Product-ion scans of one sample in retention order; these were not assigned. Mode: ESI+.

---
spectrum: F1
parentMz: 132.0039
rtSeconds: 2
mz_array: [56.965,60.987,61.011,68.050,72.938,78.998,80.993,86.061,90.904,93.037,97.008,99.004,104.009,122.019]
intensity_array: [3,17,25,4,5,21,8,2,8,2,34,71,4,100]

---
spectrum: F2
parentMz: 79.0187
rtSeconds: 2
mz_array: [56.966,58.505,63.998,67.511,76.516,79.019,79.022]
intensity_array: [100,11,3,29,3,3,4]

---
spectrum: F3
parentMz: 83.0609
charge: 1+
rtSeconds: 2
mz_array: [54.975,55.055,56.050,83.061]
intensity_array: [5,13,9,100]

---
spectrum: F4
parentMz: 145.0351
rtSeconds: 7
mz_array: [60.987,62.930,71.050,75.027,78.998,84.960,93.037,97.008,99.004,99.045,104.009,121.966,122.019]
intensity_array: [13,7,2,9,16,3,21,33,4,7,3,6,100]

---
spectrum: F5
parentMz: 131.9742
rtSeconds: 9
mz_array: [60.987,61.011,68.050,72.045,72.938,78.998,80.993,86.097,90.904,97.008,99.004,104.009,105.045,122.019,126.998]
intensity_array: [18,28,5,3,6,16,7,2,7,32,74,3,2,100,2]

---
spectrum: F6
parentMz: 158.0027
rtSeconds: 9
mz_array: [53.940,54.948,60.987,67.055,70.066,70.942,74.024,78.998,84.960,88.953,95.050,97.008,106.992,111.969,112.076,125.003,129.979,139.963]
intensity_array: [3,18,3,3,3,19,3,31,3,9,2,100,24,35,2,77,16,3]

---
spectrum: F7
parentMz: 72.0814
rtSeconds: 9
mz_array: [53.039,55.019,55.055,57.058,72.081]
intensity_array: [1,4,26,10,100]

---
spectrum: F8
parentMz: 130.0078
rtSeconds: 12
mz_array: [60.958,60.987,68.953,78.998,84.045,84.081,88.953,88.991,97.008,102.022,107.001,120.024,130.008]
intensity_array: [3,9,3,20,3,2,9,2,100,4,4,14,2]

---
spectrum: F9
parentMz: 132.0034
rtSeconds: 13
mz_array: [60.987,61.011,68.050,72.938,78.998,80.993,90.904,94.037,97.008,99.004,104.009,122.019]
intensity_array: [15,27,5,4,17,6,7,2,35,69,3,100]

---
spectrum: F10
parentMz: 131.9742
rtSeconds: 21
mz_array: [56.965,60.987,61.011,68.050,72.045,72.938,78.998,80.993,86.097,90.904,97.008,99.004,104.009,122.019]
intensity_array: [3,16,35,5,2,5,20,7,2,5,38,73,2,100]

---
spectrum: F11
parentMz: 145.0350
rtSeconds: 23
mz_array: [60.987,62.930,75.027,78.998,84.960,93.037,97.008,99.004,99.044,121.966,122.019]
intensity_array: [10,5,10,16,2,18,32,4,5,6,100]

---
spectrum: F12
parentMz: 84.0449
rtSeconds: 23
mz_array: [56.050,84.045]
intensity_array: [21,100]

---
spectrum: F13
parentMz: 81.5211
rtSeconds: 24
mz_array: [56.965,75.065,79.055]
intensity_array: [100,6,17]

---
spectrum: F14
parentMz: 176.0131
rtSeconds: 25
mz_array: [60.987,62.991,63.003,78.998,81.001,84.960,96.081,97.008,106.992,122.019,125.003,130.017,158.003,176.013]
intensity_array: [6,3,2,30,9,3,4,99,37,7,100,3,25,14]

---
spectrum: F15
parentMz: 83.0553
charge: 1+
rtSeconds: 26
mz_array: [56.050,67.030,67.055]
intensity_array: [100,2,3]

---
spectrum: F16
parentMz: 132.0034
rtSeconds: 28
mz_array: [60.987,61.011,68.050,72.938,78.998,80.993,90.904,97.008,99.004,104.009,122.019,132.003]
intensity_array: [13,26,5,5,19,5,8,36,72,2,100,2]

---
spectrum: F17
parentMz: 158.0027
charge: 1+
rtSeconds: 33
mz_array: [54.948,60.987,63.003,67.055,70.066,70.942,74.024,78.998,84.960,88.953,97.008,106.992,111.969,112.076,113.060,125.003,129.979,139.963]
intensity_array: [21,5,4,3,3,19,4,36,3,8,100,28,38,3,2,82,16,3]

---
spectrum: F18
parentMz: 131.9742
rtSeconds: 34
mz_array: [56.966,58.066,60.987,61.011,68.050,72.045,72.938,78.998,80.993,90.904,94.037,97.008,99.004,104.009,105.045,122.019]
intensity_array: [2,2,14,33,5,2,4,19,5,7,3,43,78,4,2,100]

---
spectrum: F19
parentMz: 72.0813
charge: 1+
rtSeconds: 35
mz_array: [55.019,55.055,56.050,57.058,72.081]
intensity_array: [4,31,1,11,100]

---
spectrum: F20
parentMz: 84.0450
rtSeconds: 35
mz_array: [56.050,84.045]
intensity_array: [21,100]

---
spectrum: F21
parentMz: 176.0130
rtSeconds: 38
mz_array: [60.987,62.991,69.070,78.998,81.001,84.960,88.953,96.081,97.008,106.992,111.969,122.019,125.003,130.017,158.003,176.013]
intensity_array: [6,3,3,36,8,2,2,4,100,34,3,5,96,3,24,13]

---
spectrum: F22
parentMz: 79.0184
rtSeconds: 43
mz_array: [56.965,58.505,63.998,67.511,76.516,79.018,79.022]
intensity_array: [100,10,3,31,4,3,3]

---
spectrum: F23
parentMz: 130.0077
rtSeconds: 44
mz_array: [60.958,60.987,68.953,78.998,84.045,84.081,88.076,88.953,97.008,102.022,107.001,120.024,130.008]
intensity_array: [2,10,3,21,3,4,2,9,100,3,6,16,2]

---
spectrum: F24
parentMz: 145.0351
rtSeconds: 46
mz_array: [60.987,62.930,71.050,75.027,78.998,84.960,93.037,97.008,99.004,99.044,104.009,121.966,122.019]
intensity_array: [13,5,2,10,15,4,19,35,3,6,3,6,100]

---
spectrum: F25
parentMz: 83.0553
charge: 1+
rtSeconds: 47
mz_array: [51.691,52.868,53.003,56.050,64.462,69.574]
intensity_array: [2,2,2,100,2,2]

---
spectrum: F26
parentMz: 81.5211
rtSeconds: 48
mz_array: [56.965,59.049,65.923,79.055]
intensity_array: [100,6,7,19]

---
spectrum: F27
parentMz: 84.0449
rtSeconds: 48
mz_array: [56.050,73.069,84.045]
intensity_array: [22,1,100]

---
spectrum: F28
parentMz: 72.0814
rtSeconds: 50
mz_array: [53.039,55.019,55.055,57.058,72.081]
intensity_array: [1,3,29,12,100]

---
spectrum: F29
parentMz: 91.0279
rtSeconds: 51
mz_array: [56.965,58.961,65.039,68.012,72.938,74.048,79.018]
intensity_array: [100,3,5,7,13,2,5]

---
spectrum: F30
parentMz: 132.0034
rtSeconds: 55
mz_array: [60.987,61.011,68.050,72.938,78.998,80.993,90.904,97.008,99.004,104.009,122.019,132.004]
intensity_array: [13,27,4,4,20,6,7,39,76,3,100,2]

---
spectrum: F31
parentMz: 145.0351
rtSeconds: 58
mz_array: [60.987,62.930,75.027,78.998,84.960,93.037,97.008,99.004,99.044,104.009,121.966,122.019,127.039]
intensity_array: [8,6,8,13,2,16,29,4,6,2,6,100,2]

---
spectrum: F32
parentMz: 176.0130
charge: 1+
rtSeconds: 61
mz_array: [56.965,60.987,62.991,63.003,78.998,81.001,84.960,88.953,96.081,97.008,106.992,122.019,125.003,130.017,148.018,158.003,176.013]
intensity_array: [2,6,4,3,34,9,2,2,4,100,37,4,85,4,3,23,13]

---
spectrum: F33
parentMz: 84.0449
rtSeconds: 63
mz_array: [56.050,67.055,84.045]
intensity_array: [20,1,100]

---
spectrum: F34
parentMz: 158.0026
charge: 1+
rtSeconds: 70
mz_array: [54.948,56.965,60.987,63.003,67.055,70.066,70.942,74.024,78.998,88.953,97.008,106.992,111.969,112.076,113.060,125.003,129.979,139.963]
intensity_array: [22,3,5,4,4,3,18,3,37,9,100,28,43,3,3,88,17,3]

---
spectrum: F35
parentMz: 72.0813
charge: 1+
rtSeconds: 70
mz_array: [53.039,55.018,55.055,56.050,57.058,72.081]
intensity_array: [1,2,30,1,11,100]

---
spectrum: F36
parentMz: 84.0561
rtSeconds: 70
mz_array: [56.050,67.030,84.056]
intensity_array: [32,1,100]

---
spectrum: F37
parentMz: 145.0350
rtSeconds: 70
mz_array: [60.987,62.930,75.027,78.998,80.993,84.960,93.037,97.008,99.004,99.044,104.009,121.966,122.019]
intensity_array: [13,6,9,16,2,4,16,25,3,5,2,7,100]

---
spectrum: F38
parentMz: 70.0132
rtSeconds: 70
mz_array: [50.449,50.822,56.335,56.965,67.511]
intensity_array: [30,26,31,100,29]

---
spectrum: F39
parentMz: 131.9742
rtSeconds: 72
mz_array: [60.987,61.011,68.050,72.045,72.938,78.998,80.993,86.061,86.097,90.904,94.037,97.008,99.004,104.009,113.964,122.019]
intensity_array: [10,30,6,2,5,18,6,2,2,6,3,37,73,3,2,100]

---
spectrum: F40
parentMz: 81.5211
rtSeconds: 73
mz_array: [54.239,56.965,58.251,58.505,60.618,61.427,63.311,64.226,67.510,75.642,76.516,79.055]
intensity_array: [5,100,5,10,5,5,5,5,25,5,12,8]

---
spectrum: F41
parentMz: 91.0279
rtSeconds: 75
mz_array: [56.965,65.039,68.012,70.013,72.938,74.048,79.018]
intensity_array: [100,4,6,3,15,5,4]

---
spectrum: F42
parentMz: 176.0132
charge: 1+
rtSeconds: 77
mz_array: [60.987,62.991,63.003,78.998,81.001,84.960,96.081,97.008,106.992,111.969,122.019,125.003,130.017,148.019,158.003,176.013]
intensity_array: [6,3,2,33,12,2,2,100,28,2,5,82,3,3,22,11]

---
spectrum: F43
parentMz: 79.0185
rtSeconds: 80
mz_array: [56.965,58.505,63.998,67.511,79.018,79.022]
intensity_array: [100,11,3,29,3,3]

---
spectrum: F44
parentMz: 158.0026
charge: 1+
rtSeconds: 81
mz_array: [54.948,56.965,60.987,67.055,70.066,70.942,74.024,78.998,88.953,95.050,97.008,106.992,111.969,113.060,125.003,129.979,139.963,158.003]
intensity_array: [18,3,4,4,3,18,4,31,9,2,100,27,36,3,80,15,3,3]

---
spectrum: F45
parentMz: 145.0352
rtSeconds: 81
mz_array: [60.987,62.930,71.050,75.027,78.998,84.960,93.037,97.008,99.004,99.045,121.966,122.019]
intensity_array: [10,6,3,9,14,2,16,31,3,6,7,100]

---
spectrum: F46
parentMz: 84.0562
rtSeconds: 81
mz_array: [56.050,67.030,84.056]
intensity_array: [35,1,100]

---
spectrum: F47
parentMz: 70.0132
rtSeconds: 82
mz_array: [50.101,56.613,56.965,57.098,57.331,58.747,59.789,67.511,67.942]
intensity_array: [23,27,100,24,30,26,28,43,26]

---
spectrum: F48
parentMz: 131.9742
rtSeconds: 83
mz_array: [60.987,61.011,68.050,72.938,78.998,80.993,86.097,90.904,94.037,97.008,99.004,104.009,122.019,126.998]
intensity_array: [12,25,5,6,20,7,3,9,2,43,76,4,100,2]

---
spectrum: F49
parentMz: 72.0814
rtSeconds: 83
mz_array: [53.039,55.019,55.055,56.050,57.058,72.081]
intensity_array: [1,4,33,1,12,100]

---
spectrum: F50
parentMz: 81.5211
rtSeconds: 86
mz_array: [52.013,52.072,56.965,67.056,79.055]
intensity_array: [4,5,100,5,13]

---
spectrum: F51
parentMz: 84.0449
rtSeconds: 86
mz_array: [56.050,67.030,84.045]
intensity_array: [19,1,100]

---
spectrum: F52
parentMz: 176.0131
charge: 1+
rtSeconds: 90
mz_array: [60.987,62.991,63.003,69.070,78.998,81.001,84.960,96.081,97.008,106.992,120.024,122.019,125.003,129.979,130.017,148.019,158.003,176.013]
intensity_array: [7,4,2,3,37,8,3,4,100,39,2,5,85,3,4,2,22,10]

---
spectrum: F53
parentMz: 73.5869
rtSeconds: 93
mz_array: [51.058,55.055,56.050,58.066,65.074,67.055,68.050,70.066,72.081]
intensity_array: [49,11,13,27,2,2,2,9,100]

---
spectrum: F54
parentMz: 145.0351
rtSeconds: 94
mz_array: [60.987,62.930,71.050,75.027,78.998,84.960,85.029,85.963,93.037,97.008,99.004,99.044,104.009,121.966,122.019]
intensity_array: [10,5,2,9,14,7,3,2,17,29,4,7,3,7,100]

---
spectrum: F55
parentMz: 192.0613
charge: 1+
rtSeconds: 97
mz_array: [68.983,82.014,84.960,86.993,100.025,105.004,110.009,118.035,123.014,128.019,132.903,146.030,163.994]
intensity_array: [20,14,4,31,40,31,10,11,3,100,6,15,2]

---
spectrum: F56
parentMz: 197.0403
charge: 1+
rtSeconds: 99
mz_array: [56.965,68.983,82.014,86.993,100.025,105.004,105.070,107.086,110.009,118.035,123.014,128.019,133.101,146.030,179.107]
intensity_array: [2,27,18,36,39,24,2,2,14,8,2,100,2,13,3]

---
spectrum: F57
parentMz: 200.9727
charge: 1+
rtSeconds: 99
mz_array: [56.965,84.960,102.971,105.004,116.989,120.981,131.974,131.997,134.999,144.983,150.007,153.009,162.994,172.978,174.007,183.008,190.989,200.973]
intensity_array: [18,100,14,7,13,4,4,7,60,10,5,20,63,6,7,9,34,17]

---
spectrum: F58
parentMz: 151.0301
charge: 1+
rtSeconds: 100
mz_array: [68.983,69.984,82.014,83.015,83.018,86.993,87.994,100.025,101.026,101.028,105.004,106.004,110.009,111.010,111.012,119.036,128.019,129.020]
intensity_array: [39,100,19,68,9,24,73,16,56,8,8,18,8,37,6,5,20,89]

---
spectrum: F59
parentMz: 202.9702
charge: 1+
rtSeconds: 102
mz_array: [56.965,84.960,102.971,116.002,118.986,134.012,136.996,143.997,146.981,155.007,158.030,162.007,164.991,175.045,185.030,185.041,192.986,202.970]
intensity_array: [16,100,14,7,7,5,28,8,7,9,6,22,27,6,6,9,15,6]

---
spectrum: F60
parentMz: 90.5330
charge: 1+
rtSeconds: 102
mz_array: [56.965,70.013,79.018]
intensity_array: [100,7,7]

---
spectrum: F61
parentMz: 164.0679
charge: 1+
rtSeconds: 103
mz_array: [56.965,58.962,68.983,82.014,84.960,86.956,86.964,86.993,100.025,102.971,104.967,104.975,105.004,118.035,128.019,136.046,145.993,146.030]
intensity_array: [15,8,4,12,48,77,44,6,100,7,13,8,7,100,11,31,5,69]

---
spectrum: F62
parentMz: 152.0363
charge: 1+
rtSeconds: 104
mz_array: [69.984,70.980,84.012,87.994,88.991,102.022,107.001,112.007,120.033,129.020,130.017,148.027]
intensity_array: [3,100,63,3,67,53,18,36,5,2,86,4]

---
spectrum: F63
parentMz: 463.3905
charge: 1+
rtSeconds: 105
mz_array: [56.965,84.960,102.971,130.933,158.928,176.938,186.923,194.949,204.933,214.917,216.950,222.943,232.928,234.961,250.939,346.908,362.886,380.896]
intensity_array: [6,100,10,12,57,46,5,13,20,12,21,7,83,18,31,14,9,4]

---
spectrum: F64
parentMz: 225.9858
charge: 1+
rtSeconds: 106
mz_array: [56.965,84.960,86.993,91.055,100.976,102.971,118.986,136.996,146.981,155.007,158.030,162.007,164.991,174.976,185.041,192.986,202.970,220.981]
intensity_array: [21,95,7,14,8,16,18,79,14,24,7,17,78,8,10,39,27,100]

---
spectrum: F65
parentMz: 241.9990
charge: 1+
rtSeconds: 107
mz_array: [68.983,84.960,98.978,116.988,126.973,134.999,144.983,153.009,154.967,162.994,172.978,190.989,200.973,218.983]
intensity_array: [2,4,16,31,7,27,20,2,2,40,12,33,29,100]

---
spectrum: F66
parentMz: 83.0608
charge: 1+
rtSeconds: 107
mz_array: [51.017,56.050,59.999,60.022,60.024,62.024,63.023,64.955,71.030,72.028,83.061]
intensity_array: [6,2,2,8,2,21,36,2,44,100,8]

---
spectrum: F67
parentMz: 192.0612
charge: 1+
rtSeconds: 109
mz_array: [68.983,82.014,84.960,86.956,86.993,100.025,105.004,110.009,118.035,128.019,132.903,146.030]
intensity_array: [36,26,3,2,33,32,14,22,5,100,6,9]

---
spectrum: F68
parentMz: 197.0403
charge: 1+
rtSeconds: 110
mz_array: [68.983,82.014,86.993,100.025,105.004,110.009,118.035,128.019,146.030,151.035]
intensity_array: [34,24,34,36,17,20,6,100,9,2]

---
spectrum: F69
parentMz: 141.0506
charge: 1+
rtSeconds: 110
mz_array: [55.055,55.946,56.965,58.961,71.941,82.014,95.049,96.972,99.935,100.025,103.924,112.967,117.946,118.010,118.035,118.948,135.956,136.958]
intensity_array: [9,100,32,11,9,9,5,24,25,50,5,47,43,5,16,11,7,14]

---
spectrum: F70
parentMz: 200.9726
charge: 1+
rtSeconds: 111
mz_array: [56.965,84.960,86.993,98.978,102.971,105.004,113.986,116.988,131.997,134.999,144.983,153.009,162.994,172.978,174.007,183.008,190.989,200.973]
intensity_array: [18,100,6,5,11,5,3,16,5,71,13,21,75,7,6,8,39,20]

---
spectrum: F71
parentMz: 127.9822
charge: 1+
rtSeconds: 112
mz_array: [68.983,82.014,86.956,86.993,100.025,105.004,110.009,118.035]
intensity_array: [100,60,3,71,49,23,19,6]

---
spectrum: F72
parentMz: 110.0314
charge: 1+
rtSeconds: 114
mz_array: [56.965,68.983,82.014,86.993,100.025,105.004]
intensity_array: [2,100,35,78,33,28]

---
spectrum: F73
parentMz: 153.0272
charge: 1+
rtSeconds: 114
mz_array: [56.965,70.980,84.012,88.991,89.994,102.022,103.026,107.001,108.005,119.973,120.033,121.036,125.011,128.978,130.017,131.020,148.027,149.031]
intensity_array: [21,40,17,68,14,77,43,100,22,14,23,13,14,10,67,96,12,15]

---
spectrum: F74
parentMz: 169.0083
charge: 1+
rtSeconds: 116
mz_array: [68.983,82.014,86.956,86.964,86.993,100.025,105.004,110.009,118.035,128.019,146.030]
intensity_array: [47,32,4,2,38,39,13,27,8,100,10]

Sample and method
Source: Arabidopsis thaliana
MS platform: Q Exactive
Treatment: wounding
Method: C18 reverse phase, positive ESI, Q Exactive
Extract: methanol-water (1:1)
Setting: ambient light
Time: 6 h after wounding
Material: leaves
Genotype: wild type (Col)
Title: Athaliana WT mutant 0-6h positive mode
Accession: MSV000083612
